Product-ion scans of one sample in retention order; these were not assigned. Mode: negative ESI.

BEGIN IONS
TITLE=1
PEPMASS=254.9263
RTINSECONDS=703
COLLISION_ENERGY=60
78.9591 100
112.9861 2
186.9391 30
END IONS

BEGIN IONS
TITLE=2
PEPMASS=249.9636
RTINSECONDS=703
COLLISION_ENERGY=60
60.9872 21
68.9959 100
69.9990 24
78.9591 22
112.9856 68
113.9891 83
154.9740 20
155.9772 21
180.0272 8
237.8613 9
END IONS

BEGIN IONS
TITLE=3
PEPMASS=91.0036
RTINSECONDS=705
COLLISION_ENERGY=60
52.0269 89
56.3297 91
86.4612 100
END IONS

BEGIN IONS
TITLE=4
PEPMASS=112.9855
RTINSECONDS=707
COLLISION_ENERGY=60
68.9958 100
112.9857 3
END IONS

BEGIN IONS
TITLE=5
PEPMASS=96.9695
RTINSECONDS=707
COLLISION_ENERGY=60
78.9591 100
96.9697 9
END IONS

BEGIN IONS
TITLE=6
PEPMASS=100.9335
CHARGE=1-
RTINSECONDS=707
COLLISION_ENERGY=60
83.9309 18
100.9337 100
END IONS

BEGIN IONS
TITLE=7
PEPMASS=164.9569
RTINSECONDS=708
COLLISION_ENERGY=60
78.9591 100
96.9697 50
END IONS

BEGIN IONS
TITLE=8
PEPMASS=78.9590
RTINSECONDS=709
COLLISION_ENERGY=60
62.9641 1
78.9591 100
END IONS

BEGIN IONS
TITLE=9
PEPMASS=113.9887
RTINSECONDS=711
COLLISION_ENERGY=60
68.9958 100
69.9992 99
97.9314 2
113.9890 5
END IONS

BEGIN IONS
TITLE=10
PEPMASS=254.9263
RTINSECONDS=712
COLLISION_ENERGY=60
78.9591 100
112.9859 2
186.9391 29
END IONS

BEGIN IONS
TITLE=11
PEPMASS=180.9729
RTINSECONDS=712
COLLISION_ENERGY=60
68.9958 100
78.9593 2
86.9864 21
112.9857 50
END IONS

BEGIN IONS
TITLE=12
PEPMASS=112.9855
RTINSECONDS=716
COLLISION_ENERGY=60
68.9958 100
112.9857 2
END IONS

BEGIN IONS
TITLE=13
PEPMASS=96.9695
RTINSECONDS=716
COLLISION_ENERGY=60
78.9591 100
96.9697 9
END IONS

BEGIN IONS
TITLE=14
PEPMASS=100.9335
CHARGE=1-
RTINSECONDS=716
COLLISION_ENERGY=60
83.9309 17
100.9337 100
END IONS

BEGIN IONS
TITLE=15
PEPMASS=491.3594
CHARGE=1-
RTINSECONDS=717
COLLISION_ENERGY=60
50.0276 61
50.9580 68
70.9364 81
103.0030 73
205.8218 99
335.2249 100
END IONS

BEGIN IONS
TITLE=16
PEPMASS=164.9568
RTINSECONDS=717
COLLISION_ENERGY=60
78.9591 100
96.9697 51
END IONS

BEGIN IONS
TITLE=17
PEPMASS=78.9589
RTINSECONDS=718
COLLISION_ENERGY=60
62.9641 1
78.9591 100
END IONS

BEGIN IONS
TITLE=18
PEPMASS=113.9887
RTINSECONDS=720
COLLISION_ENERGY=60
68.9958 100
69.9991 97
113.9890 5
END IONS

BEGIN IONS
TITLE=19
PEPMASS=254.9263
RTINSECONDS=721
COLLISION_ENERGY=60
78.9591 100
186.9391 29
END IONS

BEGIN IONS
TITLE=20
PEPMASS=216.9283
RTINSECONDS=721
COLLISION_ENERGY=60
68.9957 2
78.9591 100
96.9697 47
112.9857 3
END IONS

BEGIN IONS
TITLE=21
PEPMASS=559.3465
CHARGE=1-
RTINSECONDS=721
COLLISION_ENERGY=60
64.9161 3
68.9958 100
112.9857 41
425.7224 4
END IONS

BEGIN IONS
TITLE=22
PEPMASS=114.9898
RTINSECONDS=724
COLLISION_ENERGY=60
68.9958 100
69.9989 2
97.9312 4
99.9259 8
102.9887 3
114.9900 3
END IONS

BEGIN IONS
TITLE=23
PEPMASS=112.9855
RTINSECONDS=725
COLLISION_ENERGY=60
68.9958 100
112.9857 3
END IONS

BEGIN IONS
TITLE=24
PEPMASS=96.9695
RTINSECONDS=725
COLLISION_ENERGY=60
78.9591 100
96.9697 9
END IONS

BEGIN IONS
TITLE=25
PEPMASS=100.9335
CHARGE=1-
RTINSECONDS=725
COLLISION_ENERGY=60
83.9310 18
100.9337 100
END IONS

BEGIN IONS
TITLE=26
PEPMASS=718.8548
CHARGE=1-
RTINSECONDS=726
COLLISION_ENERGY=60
112.9854 6
118.9664 30
146.9613 72
148.9574 5
160.9755 4
174.9562 100
233.1295 3
242.9439 53
310.9316 8
452.4823 4
END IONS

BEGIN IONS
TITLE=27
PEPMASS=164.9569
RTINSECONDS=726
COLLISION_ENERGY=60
78.9591 100
96.9697 50
END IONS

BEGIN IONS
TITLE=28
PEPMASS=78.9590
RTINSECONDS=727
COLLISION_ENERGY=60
62.9642 1
78.9591 100
END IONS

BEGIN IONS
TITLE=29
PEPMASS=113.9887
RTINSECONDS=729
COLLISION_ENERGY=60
68.9958 100
69.9992 94
113.9890 5
END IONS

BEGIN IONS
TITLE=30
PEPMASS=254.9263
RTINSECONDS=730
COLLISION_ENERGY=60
78.9591 100
112.9859 2
186.9391 29
END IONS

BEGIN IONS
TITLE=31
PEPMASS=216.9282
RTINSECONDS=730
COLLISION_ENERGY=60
68.9957 4
78.9591 100
96.9697 46
112.9856 3
198.9190 2
END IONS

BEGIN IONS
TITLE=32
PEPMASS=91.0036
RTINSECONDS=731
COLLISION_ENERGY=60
52.7611 81
57.5168 82
65.2118 78
65.6910 100
70.1617 91
73.8483 81
END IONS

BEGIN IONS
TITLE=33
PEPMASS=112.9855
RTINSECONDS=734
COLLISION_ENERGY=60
68.9958 100
112.9857 3
END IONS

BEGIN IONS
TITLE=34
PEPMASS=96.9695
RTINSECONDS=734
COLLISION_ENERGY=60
78.9591 100
96.9697 9
END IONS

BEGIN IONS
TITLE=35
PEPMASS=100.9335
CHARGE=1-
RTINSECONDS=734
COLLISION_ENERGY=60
83.9309 18
100.9337 100
END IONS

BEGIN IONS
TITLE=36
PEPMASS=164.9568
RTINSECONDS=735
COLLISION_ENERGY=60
78.9591 100
96.9697 51
END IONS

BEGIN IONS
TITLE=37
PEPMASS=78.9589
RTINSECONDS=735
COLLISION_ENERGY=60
62.9642 1
78.9591 100
END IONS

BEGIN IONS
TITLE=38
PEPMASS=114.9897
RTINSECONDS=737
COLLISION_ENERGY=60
68.9958 100
69.9991 3
97.9314 3
99.9261 7
102.9887 4
114.9901 3
END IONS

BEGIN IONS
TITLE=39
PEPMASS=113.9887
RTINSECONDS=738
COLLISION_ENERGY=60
68.9958 99
69.9991 100
113.9890 5
END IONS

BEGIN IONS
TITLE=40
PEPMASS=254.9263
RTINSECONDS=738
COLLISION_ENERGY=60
78.9591 100
112.9858 2
186.9391 29
END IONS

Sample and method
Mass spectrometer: Thermo Q Exactive Orbitrap
Study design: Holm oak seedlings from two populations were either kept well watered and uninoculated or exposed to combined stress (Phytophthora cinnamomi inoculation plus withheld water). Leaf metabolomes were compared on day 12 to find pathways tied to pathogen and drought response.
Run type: pooled QC
Method: negative mode
Sample: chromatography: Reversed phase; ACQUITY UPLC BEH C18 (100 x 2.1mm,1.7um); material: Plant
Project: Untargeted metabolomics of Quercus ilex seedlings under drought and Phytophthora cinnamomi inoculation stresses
